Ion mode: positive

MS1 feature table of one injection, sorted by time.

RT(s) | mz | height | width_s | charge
1050 | 573.512 | 2.4e1 | 5 | -
1050 | 585.506 | 1.9e1 | 6 | -
1050 | 484.495 | 1.5e1 | 5 | -
1051 | 630.581 | 4.3e1 | 8 | -
1051 | 629.571 | 3.1e1 | 4 | -
1051 | 627.560 | 2.7e1 | 4 | -
1051 | 683.619 | 2.3e1 | 3 | -
1051 | 527.534 | 1.5e1 | 6 | -
1051 | 571.596 | 1.0e1 | 5 | -
1051 | 124.093 | 1.0e1 | 6 | -
1051 | 510.494 | 3.0e1 | 5 | -
1051 | 720.722 | 2.7e1 | 3 | -
1052 | 591.550 | 4.2e1 | 7 | -
1052 | 565.543 | 4.0e1 | 7 | -
1052 | 587.530 | 2.8e1 | 4 | -
1052 | 489.398 | 9.1e0 | 5 | -
1052 | 548.516 | 4.1e1 | 10 | -
1052 | 273.168 | 3.9e1 | 5 | -
1052 | 675.643 | 3.3e1 | 5 | -
1052 | 339.342 | 1.7e1 | 6 | -
1053 | 601.539 | 3.4e1 | 6 | -
1053 | 724.685 | 2.9e1 | 7 | -
1053 | 654.612 | 2.8e1 | 4 | -
1053 | 698.650 | 2.8e1 | 8 | -
1053 | 559.499 | 2.1e1 | 6 | -
1053 | 518.474 | 1.8e1 | 6 | -
1053 | 124.087 | 1.4e1 | 4 | -
1053 | 783.647 | 6.1e0 | 6 | -
1053 | 535.496 | 2.6e1 | 5 | -
1053 | 413.273 | 2.2e1 | 4 | -
1054 | 630.594 | 4.2e1 | 8 | -
1054 | 546.491 | 2.6e1 | 8 | -
1054 | 730.687 | 2.5e1 | 3 | -
1054 | 726.654 | 2.5e1 | 5 | -
1054 | 304.976 | 1.1e1 | 6 | -
1054 | 534.498 | 3.2e1 | 7 | -
1054 | 669.615 | 3.1e1 | 6 | -
1054 | 699.647 | 1.7e1 | 5 | -
1054 | 186.155 | 8.7e0 | 5 | -
1054 | 149.933 | 7.1e0 | 4 | -
1055 | 661.637 | 4.3e1 | 4 | -
1055 | 182.195 | 4.1e1 | 6 | -
1055 | 560.511 | 3.3e1 | 10 | -
1055 | 510.500 | 2.7e1 | 6 | -
1055 | 701.683 | 2.3e1 | 4 | -
1055 | 525.517 | 2.2e1 | 5 | -
1055 | 557.475 | 1.7e1 | 4 | -
1055 | 170.101 | 1.5e1 | 5 | -
1055 | 735.624 | 8.3e0 | 4 | -
1055 | 128.145 | 3.4e1 | 2 | -
1055 | 655.615 | 3.1e1 | 3 | -
1055 | 508.484 | 2.4e1 | 5 | -
1055 | 102.087 | 1.6e1 | 5 | -
1055 | 130.163 | 1.2e1 | 3 | -
1055 | 513.527 | 1.1e1 | 5 | -
1056 | 686.640 | 3.8e1 | 8 | -
1056 | 571.492 | 1.8e1 | 8 | -
1056 | 697.653 | 1.6e1 | 3 | -
1056 | 116.111 | 1.4e1 | 3 | -
1056 | 674.647 | 3.9e1 | 3 | -
1056 | 659.624 | 3.2e1 | 5 | -
1056 | 698.628 | 2.6e1 | 3 | -
1057 | 145.990 | 3.2e1 | 4 | -
1057 | 129.991 | 3.1e1 | 10 | -
1057 | 642.584 | 2.6e1 | 6 | -
1057 | 679.680 | 2.3e1 | 5 | -
1057 | 651.653 | 3.9e1 | 4 | -
1057 | 670.618 | 3.3e1 | 4 | -
1057 | 498.500 | 1.8e1 | 3 | -
1057 | 803.792 | 1.0e1 | 4 | -
1058 | 535.501 | 3.3e1 | 10 | -
1058 | 708.680 | 3.1e1 | 4 | -
1058 | 870.771 | 2.8e1 | 3 | -
1058 | 141.145 | 2.8e1 | 5 | -
1058 | 666.816 | 1.8e1 | 6 | -
1058 | 462.858 | 1.3e1 | 7 | -
1058 | 770.837 | 4.1e1 | 4 | -
1058 | 838.826 | 3.4e1 | 3 | -
1058 | 530.849 | 3.0e1 | 4 | -
1058 | 726.674 | 2.7e1 | 4 | -
1058 | 906.839 | 2.3e1 | 3 | -
1058 | 737.708 | 2.2e1 | 7 | -
1058 | 784.736 | 2.0e1 | 5 | -
1058 | 229.147 | 1.5e1 | 6 | -
1058 | 767.727 | 1.3e1 | 4 | -
1058 | 873.722 | 9.1e0 | 6 | -
1059 | 746.714 | 3.9e1 | 5 | -
1059 | 469.926 | 3.6e1 | 8 | -
1059 | 573.501 | 2.7e1 | 5 | -
1059 | 684.646 | 2.7e1 | 6 | -
1059 | 530.840 | 2.6e1 | 5 | -
1059 | 546.507 | 2.6e1 | 4 | -
1059 | 102.092 | 2.5e1 | 11 | -
1059 | 559.498 | 2.2e1 | 5 | -
1059 | 393.312 | 1.0e1 | 8 | -
1060 | 672.632 | 4.3e1 | 10 | -
1060 | 702.654 | 4.0e1 | 2 | -
1060 | 469.931 | 3.7e1 | 5 | -
1060 | 730.681 | 3.3e1 | 4 | -
1060 | 589.552 | 3.3e1 | 4 | -
1060 | 401.941 | 3.2e1 | 5 | -
1060 | 609.460 | 3.0e1 | 5 | -
1060 | 647.616 | 4.2e1 | 3 | -
1060 | 673.623 | 4.2e1 | 6 | -
1060 | 602.565 | 3.9e1 | 7 | -
1060 | 561.520 | 3.1e1 | 2 | -
1060 | 565.533 | 2.9e1 | 4 | -
1060 | 751.714 | 2.0e1 | 7 | -
1060 | 752.734 | 1.8e1 | 4 | -
1060 | 497.493 | 1.4e1 | 6 | -
1061 | 551.529 | 4.1e1 | 5 | -
1061 | 553.544 | 3.7e1 | 9 | -
1061 | 482.468 | 1.9e1 | 5 | -
1061 | 401.944 | 2.7e1 | 6 | -
1061 | 481.444 | 1.4e1 | 4 | -
1061 | 491.439 | 1.3e1 | 5 | -
1062 | 715.656 | 3.2e1 | 5 | -
1062 | 782.730 | 2.4e1 | 7 | -
1062 | 615.557 | 3.7e1 | 11 | -
1062 | 574.533 | 3.3e1 | 9 | -
1062 | 599.525 | 3.0e1 | 5 | -
1062 | 523.497 | 2.6e1 | 7 | -
1062 | 770.842 | 2.4e1 | 3 | -
1062 | 711.655 | 2.2e1 | 7 | -
1062 | 495.459 | 1.7e1 | 7 | -
1062 | 124.091 | 1.1e1 | 7 | -
1063 | 698.662 | 4.1e1 | 3 | -
1063 | 695.637 | 3.6e1 | 6 | -
1063 | 714.668 | 3.5e1 | 5 | -
1063 | 726.666 | 2.3e1 | 4 | -
1063 | 326.879 | 2.4e1 | 8 | -
1063 | 531.469 | 2.1e1 | 5 | -
1063 | 902.708 | 1.7e1 | 3 | -
1064 | 565.540 | 3.7e1 | 5 | -
1064 | 547.489 | 3.3e1 | 3 | -
1064 | 583.570 | 2.7e1 | 5 | -
1064 | 532.480 | 2.6e1 | 4 | -
1064 | 571.491 | 2.6e1 | 5 | -
1064 | 496.489 | 2.2e1 | 7 | -
1064 | 725.686 | 2.1e1 | 6 | -
1064 | 685.634 | 3.7e1 | 4 | -
1064 | 708.705 | 3.7e1 | 6 | -
1064 | 526.536 | 3.5e1 | 6 | -
1064 | 693.684 | 3.0e1 | 3 | -
1064 | 559.488 | 2.6e1 | 4 | -
1064 | 494.469 | 2.2e1 | 7 | -
1064 | 789.750 | 1.0e1 | 5 | -
1065 | 657.601 | 3.8e1 | 10 | -
1065 | 670.619 | 3.5e1 | 7 | -
1065 | 597.614 | 2.7e1 | 4 | -
1065 | 514.543 | 1.5e1 | 6 | -
1065 | 515.438 | 1.3e1 | 5 | -
1065 | 809.853 | 1.3e1 | 3 | -
1065 | 470.479 | 1.0e1 | 5 | -
1065 | 716.688 | 3.3e1 | 4 | -
1065 | 197.980 | 1.3e1 | 4 | -
1065 | 102.084 | 1.0e1 | 5 | -
1065 | 124.085 | 9.1e0 | 5 | -
1066 | 643.590 | 4.3e1 | 9 | -
1066 | 545.478 | 2.8e1 | 5 | -
1066 | 712.655 | 2.4e1 | 3 | -
1066 | 870.772 | 1.2e1 | 3 | -
1066 | 769.666 | 1.0e1 | 3 | -
1066 | 603.565 | 4.3e1 | 4 | -
1066 | 560.509 | 3.1e1 | 8 | -
1066 | 534.500 | 2.8e1 | 3 | -
1066 | 537.513 | 2.8e1 | 2 | -
1066 | 533.478 | 2.8e1 | 4 | -
1066 | 215.129 | 2.2e1 | 4 | -
1066 | 530.458 | 1.6e1 | 4 | -
1066 | 391.294 | 1.3e1 | 3 | -
1067 | 675.647 | 4.3e1 | 4 | -
1067 | 524.517 | 4.1e1 | 23 | -
1067 | 686.652 | 3.5e1 | 3 | -
1067 | 758.717 | 2.7e1 | 4 | -
1067 | 661.624 | 3.9e1 | 7 | -
1067 | 535.490 | 3.8e1 | 5 | -
1067 | 683.614 | 3.1e1 | 4 | -
1067 | 413.274 | 2.5e1 | 3 | -
1069 | 419.805 | 3.4e1 | 3 | -
1070 | 108.965 | 3.2e1 | 3 | -
1070 | 244.888 | 3.8e1 | 2 | -
1070 | 147.969 | 3.1e1 | 3 | -
1070 | 124.962 | 2.7e1 | 5 | -
1070 | 195.999 | 2.3e1 | 4 | -
1072 | 123.961 | 1.1e1 | 4 | -
1072 | 110.975 | 8.5e0 | 4 | -
1072 | 434.718 | 2.6e1 | 8 | -
1073 | 370.837 | 4.2e1 | 5 | -
1073 | 314.827 | 2.4e1 | 5 | -
1073 | 312.816 | 1.6e1 | 5 | -
1073 | 409.774 | 1.2e1 | 2 | -
1074 | 156.971 | 2.9e1 | 5 | -
1074 | 358.812 | 3.3e1 | 4 | -
1074 | 102.038 | 6.4e0 | 3 | -
1075 | 420.792 | 3.4e1 | 5 | -
1075 | 301.896 | 2.4e1 | 6 | -
1075 | 141.006 | 1.1e1 | 3 | -
1075 | 102.096 | 1.3e1 | 7 | -
1076 | 171.998 | 4.1e1 | 5 | -
1076 | 184.986 | 3.7e1 | 9 | -
1076 | 109.023 | 1.9e1 | 4 | -
1076 | 127.457 | 1.5e1 | 6 | -
1076 | 137.988 | 4.1e1 | 4 | -
1076 | 156.975 | 3.8e1 | 7 | -
1076 | 176.973 | 1.9e1 | 7 | -
1076 | 136.463 | 1.5e1 | 6 | -
1076 | 596.652 | 4.1e0 | 5 | -
1077 | 208.421 | 1.0e1 | 6 | -
1077 | 125.471 | 1.0e1 | 7 | -
1077 | 289.885 | 9.1e0 | 8 | -
1077 | 494.814 | 2.6e1 | 8 | -
1077 | 153.008 | 2.3e1 | 4 | -
1077 | 155.986 | 2.2e1 | 6 | -
1077 | 124.958 | 1.0e1 | 9 | -
1077 | 187.965 | 9.9e0 | 3 | -
1078 | 144.985 | 2.8e1 | 7 | -
1078 | 199.999 | 1.1e1 | 3 | -
1078 | 263.869 | 3.4e1 | 8 | -
1078 | 512.825 | 3.1e1 | 12 | -
1078 | 134.480 | 6.1e0 | 6 | -
1079 | 117.937 | 2.0e1 | 10 | -
1079 | 180.997 | 1.8e1 | 10 | -
1079 | 137.990 | 2.6e1 | 3 | -
1079 | 410.780 | 1.1e1 | 6 | -
1080 | 451.797 | 1.7e1 | 9 | -
1080 | 110.522 | 3.7e1 | 15 | -
1080 | 122.970 | 1.1e1 | 10 | -
1081 | 299.910 | 3.1e1 | 3 | -
1081 | 286.892 | 1.6e1 | 4 | -
1081 | 136.467 | 1.6e1 | 4 | -
1081 | 355.302 | 7.1e0 | 4 | -
1081 | 274.342 | 5.1e0 | 4 | -
1081 | 144.989 | 2.5e1 | 4 | -
1082 | 318.796 | 2.7e1 | 8 | -
1082 | 105.966 | 1.0e1 | 10 | -
1082 | 137.962 | 5.1e0 | 7 | -
1082 | 480.722 | 3.2e1 | 5 | 1
1082 | 294.860 | 1.4e1 | 4 | -
1082 | 151.952 | 1.3e1 | 6 | -
1082 | 274.926 | 5.1e0 | 5 | -
1083 | 109.024 | 1.5e1 | 9 | -
1083 | 601.635 | 6.1e0 | 2 | -
1083 | 262.862 | 2.4e1 | 6 | -
1083 | 140.998 | 1.8e1 | 6 | -
1083 | 102.093 | 1.3e1 | 10 | -
1083 | 108.969 | 1.0e1 | 5 | -
1083 | 642.645 | 9.1e0 | 7 | -
1083 | 243.897 | 5.1e0 | 4 | -
1084 | 183.986 | 3.3e1 | 5 | -
1084 | 406.794 | 2.6e1 | 6 | -
1084 | 100.510 | 1.9e1 | 20 | -
1084 | 158.008 | 1.3e1 | 5 | -
1084 | 270.895 | 1.7e1 | 3 | -
1084 | 129.957 | 9.0e0 | 5 | -
1084 | 125.472 | 7.3e0 | 6 | -
1085 | 169.987 | 3.1e1 | 4 | -
1085 | 149.956 | 2.7e1 | 7 | -
1085 | 144.982 | 2.0e1 | 4 | -
1085 | 225.898 | 9.1e0 | 9 | -
1085 | 698.603 | 8.1e0 | 5 | -
1085 | 598.669 | 8.1e0 | 4 | -
1085 | 239.885 | 5.3e0 | 6 | -
1086 | 112.019 | 2.3e1 | 6 | -
1086 | 193.927 | 1.7e1 | 7 | -
1086 | 406.803 | 1.6e1 | 8 | -
1086 | 218.876 | 1.4e1 | 5 | -
1086 | 494.817 | 1.2e1 | 7 | -
1086 | 148.476 | 6.1e0 | 3 | -
1086 | 480.719 | 2.9e1 | 6 | -
1086 | 109.020 | 1.0e1 | 5 | -
1086 | 310.835 | 9.1e0 | 4 | -
1087 | 185.987 | 3.5e1 | 9 | -
1087 | 285.906 | 1.8e1 | 7 | -
1087 | 581.629 | 1.0e1 | 4 | -
1087 | 295.839 | 4.1e0 | 5 | -
1087 | 288.901 | 1.3e1 | 4 | -
1087 | 172.963 | 7.1e0 | 5 | -
1088 | 184.982 | 2.1e1 | 4 | -
1088 | 410.785 | 1.0e1 | 4 | -
1088 | 151.951 | 8.6e0 | 7 | -
1088 | 510.731 | 8.1e0 | 4 | -
1088 | 297.894 | 8.1e0 | 5 | -
1088 | 416.787 | 4.1e0 | 4 | -
1089 | 131.976 | 2.0e1 | 7 | -
1089 | 117.968 | 1.5e1 | 4 | -
1089 | 481.726 | 1.2e1 | 5 | -
1089 | 116.973 | 6.1e0 | 7 | -
1089 | 278.913 | 6.1e0 | 7 | -
1089 | 102.948 | 4.1e0 | 4 | -
1090 | 171.995 | 3.0e1 | 3 | -
1090 | 110.520 | 1.3e1 | 7 | -
1090 | 131.936 | 1.0e1 | 9 | -
1090 | 110.981 | 5.1e0 | 3 | -
1091 | 263.873 | 3.3e1 | 6 | -
1091 | 151.955 | 1.0e1 | 5 | -
1091 | 124.964 | 8.1e0 | 8 | -
1091 | 243.898 | 7.1e0 | 4 | -
1091 | 318.795 | 2.4e1 | 5 | -
1091 | 117.940 | 1.9e1 | 7 | -
1091 | 100.934 | 6.5e0 | 4 | -
1092 | 126.973 | 1.5e1 | 6 | -
1092 | 410.778 | 1.2e1 | 4 | -
1092 | 158.003 | 8.1e0 | 5 | -
1092 | 253.852 | 6.0e0 | 4 | -
1092 | 145.932 | 2.5e1 | 14 | -
1092 | 509.723 | 2.1e1 | 3 | -
1093 | 408.794 | 4.3e1 | 6 | -
1093 | 303.891 | 2.5e1 | 6 | -
1093 | 140.960 | 1.5e1 | 3 | -
1093 | 512.814 | 7.2e0 | 9 | -
1094 | 116.962 | 5.2e0 | 5 | -
1094 | 193.924 | 2.4e1 | 4 | -
1094 | 140.996 | 1.4e1 | 5 | -
1094 | 187.960 | 9.1e0 | 4 | -
1094 | 176.982 | 7.1e0 | 5 | -
1095 | 145.962 | 2.1e1 | 7 | -
1095 | 147.968 | 1.1e1 | 4 | -
1095 | 112.021 | 1.0e1 | 4 | -
1095 | 334.793 | 4.1e0 | 9 | -
1095 | 276.906 | 2.4e1 | 5 | -
1095 | 140.964 | 1.9e1 | 5 | -
1095 | 107.069 | 6.1e0 | 5 | -
1096 | 163.941 | 7.1e0 | 9 | -
1096 | 151.954 | 7.1e0 | 4 | -
1096 | 285.904 | 6.1e0 | 4 | -
1097 | 276.894 | 1.7e1 | 8 | -
1097 | 247.857 | 9.1e0 | 4 | -
1097 | 241.892 | 2.1e1 | 8 | -
1097 | 125.970 | 8.1e0 | 4 | -
1099 | 111.971 | 3.6e1 | 3 | -
1099 | 263.869 | 2.8e1 | 12 | -
1099 | 140.959 | 2.0e1 | 4 | -
1099 | 244.873 | 1.4e1 | 4 | -
1099 | 103.953 | 5.1e0 | 4 | -
1099 | 185.991 | 2.5e1 | 6 | -
1099 | 217.869 | 4.6e0 | 4 | -
1100 | 143.967 | 3.3e1 | 3 | -
1100 | 256.903 | 1.5e1 | 6 | -
1100 | 135.948 | 1.4e1 | 3 | -
1100 | 146.942 | 1.5e1 | 3 | -
1101 | 363.794 | 2.7e1 | 4 | -
1101 | 118.949 | 1.5e1 | 9 | -
1101 | 334.876 | 8.1e0 | 3 | -
1101 | 110.025 | 1.2e1 | 4 | -
1101 | 108.968 | 8.1e0 | 2 | -
1102 | 100.934 | 1.2e1 | 7 | -
1102 | 129.957 | 5.5e0 | 5 | -
1104 | 161.970 | 5.1e0 | 4 | -
1104 | 146.977 | 5.1e0 | 4 | -
1104 | 117.934 | 2.5e1 | 5 | -
1104 | 140.998 | 1.3e1 | 5 | -
1104 | 453.791 | 8.2e0 | 7 | -
1104 | 184.994 | 8.2e0 | 3 | -
1104 | 103.958 | 6.0e0 | 5 | -
1105 | 102.949 | 5.1e0 | 3 | -
1105 | 261.890 | 5.1e0 | 4 | -
1105 | 114.964 | 1.7e1 | 4 | -
1105 | 111.025 | 1.6e1 | 6 | -
1105 | 338.844 | 8.1e0 | 4 | -
1106 | 287.896 | 2.3e1 | 5 | -
1106 | 193.925 | 1.3e1 | 2 | -
1107 | 131.974 | 9.1e0 | 6 | -
1107 | 143.964 | 3.6e1 | 6 | -
1107 | 303.891 | 2.0e1 | 4 | -
1108 | 114.967 | 2.9e1 | 7 | -
1108 | 110.018 | 1.1e1 | 4 | -
1108 | 183.984 | 8.1e0 | 3 | -
1109 | 117.938 | 2.2e1 | 5 | -
1109 | 180.997 | 6.1e0 | 4 | -
1110 | 145.936 | 3.3e1 | 4 | -
1110 | 263.876 | 2.0e1 | 4 | -
1110 | 141.879 | 5.3e0 | 5 | -
1111 | 201.010 | 1.4e1 | 3 | -
1111 | 153.960 | 5.1e0 | 4 | -
1112 | 102.088 | 1.0e1 | 4 | -
1112 | 318.786 | 5.1e0 | 6 | -
1112 | 290.900 | 5.1e0 | 6 | -
1113 | 263.870 | 1.4e1 | 7 | -
1113 | 276.896 | 6.1e0 | 4 | -
1113 | 110.019 | 6.1e0 | 5 | -
1113 | 297.079 | 3.7e0 | 5 | -
1113 | 139.023 | 6.1e0 | 4 | -
1114 | 111.973 | 1.9e1 | 10 | -
1114 | 263.865 | 1.8e1 | 4 | -
1114 | 291.869 | 5.8e0 | 5 | -
1115 | 114.970 | 2.6e1 | 4 | -
1115 | 111.025 | 6.1e0 | 6 | -
1116 | 153.945 | 5.1e0 | 3 | -
1116 | 182.984 | 2.3e1 | 4 | -
1116 | 262.868 | 1.1e1 | 4 | -
1116 | 107.953 | 1.0e1 | 10 | -
1116 | 111.032 | 6.6e0 | 3 | -
1116 | 202.022 | 5.1e0 | 5 | -
1117 | 112.958 | 1.4e1 | 7 | -
1117 | 111.970 | 1.2e1 | 3 | -
1117 | 102.096 | 1.1e1 | 7 | -
1117 | 103.962 | 5.1e0 | 3 | -
1117 | 107.072 | 4.1e0 | 6 | -
1118 | 480.722 | 5.1e0 | 5 | -
